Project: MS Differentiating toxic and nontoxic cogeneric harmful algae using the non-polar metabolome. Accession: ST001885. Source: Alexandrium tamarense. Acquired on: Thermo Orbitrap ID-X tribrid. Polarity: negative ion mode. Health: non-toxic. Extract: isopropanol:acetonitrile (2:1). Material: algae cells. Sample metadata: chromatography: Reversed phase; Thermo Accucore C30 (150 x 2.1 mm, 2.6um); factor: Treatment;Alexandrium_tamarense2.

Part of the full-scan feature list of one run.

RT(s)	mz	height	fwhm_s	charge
128	869.472	1.0e5	5	-
129	523.305	5.8e5	4	1
129	719.257	4.9e5	3	1
129	401.270	4.1e5	3	1
129	439.286	3.7e5	6	1
129	859.451	3.6e5	7	1
129	539.397	3.4e5	6	1
129	511.401	3.1e5	8	1
129	421.275	2.9e5	4	1
129	501.267	2.6e5	4	-
129	710.505	2.4e5	4	-
129	525.381	2.2e5	7	-
129	465.359	1.9e5	10	-
129	583.421	1.9e5	3	-
129	669.184	1.9e5	5	-
129	765.355	1.7e5	4	1
129	595.421	1.6e5	9	-
129	558.192	1.6e5	4	-
129	787.477	1.6e5	4	-
129	579.426	1.5e5	13	-
129	421.332	1.4e5	4	-
129	413.364	1.4e5	4	-
129	454.362	1.4e5	15	-
129	323.259	1.4e5	3	-
129	879.431	1.3e5	10	1
129	551.397	1.2e5	4	-
129	391.252	1.2e5	4	-
129	565.410	1.2e5	7	-
129	625.432	1.1e5	18	-
129	941.491	1.1e5	4	-
129	609.437	1.1e5	19	-
129	729.404	1.1e5	4	-
129	706.882	1.0e5	3	-
129	423.291	6.4e5	7	1
129	662.346	6.1e5	4	1
129	723.417	6.0e5	4	1
129	753.410	5.9e5	4	1
129	720.352	5.6e5	4	-
129	475.268	4.8e5	4	1
129	863.447	3.1e5	3	1
129	1305.711	2.7e5	3	1
129	713.389	2.7e5	3	-
129	1005.507	2.6e5	7	1
129	639.388	2.3e5	4	1
129	553.412	2.0e5	22	-
129	471.370	1.6e5	6	-
129	854.491	1.6e5	4	-
129	395.262	1.6e5	3	-
129	485.385	1.5e5	6	-
129	676.916	1.5e5	8	-
129	325.184	1.4e5	3	-
129	639.447	1.3e5	14	-
129	877.499	1.2e5	7	-
129	800.517	1.1e5	3	-
129	963.567	1.1e5	4	-
129	705.404	1.1e5	8	-
129	474.272	1.0e5	4	-
129	593.406	1.0e5	8	-
130	590.346	6.1e5	3	1
130	788.496	4.0e5	4	1
130	381.301	3.5e5	9	1
130	441.359	3.4e5	7	-
130	353.306	2.0e5	4	-
130	1062.545	1.7e5	3	2
130	466.131	1.6e5	4	-
130	967.545	1.2e5	9	-
130	191.020	1.1e5	7	-
130	861.467	6.4e5	7	1
130	748.866	2.7e5	4	-
130	765.410	1.8e5	4	-
130	1283.545	1.7e5	3	-
130	903.440	1.6e5	2	-
131	383.316	3.7e5	6	-
131	174.829	3.3e5	7	-
131	564.108	2.7e5	3	-
131	795.274	2.7e5	2	-
131	562.111	2.5e5	3	-
131	877.462	2.4e5	6	1
131	721.355	2.3e5	4	-
131	627.354	2.1e5	3	-
131	413.339	2.0e5	6	-
131	564.344	1.9e5	2	-
131	724.409	1.8e5	3	2
131	715.406	1.7e5	5	-
131	384.320	1.7e5	6	-
131	425.364	1.5e5	7	-
131	527.300	1.5e5	3	-
131	787.428	1.4e5	6	-
131	548.382	1.2e5	4	-
131	735.399	1.2e5	3	-
131	940.565	1.2e5	12	-
131	271.228	5.3e5	4	-
131	367.264	4.6e5	3	-
131	918.990	2.5e5	3	-
131	966.541	1.9e5	6	-
131	674.412	1.7e5	3	-
131	379.252	1.6e5	3	-
131	505.354	1.4e5	4	-
131	927.397	1.2e5	3	-
132	879.478	5.7e5	7	1
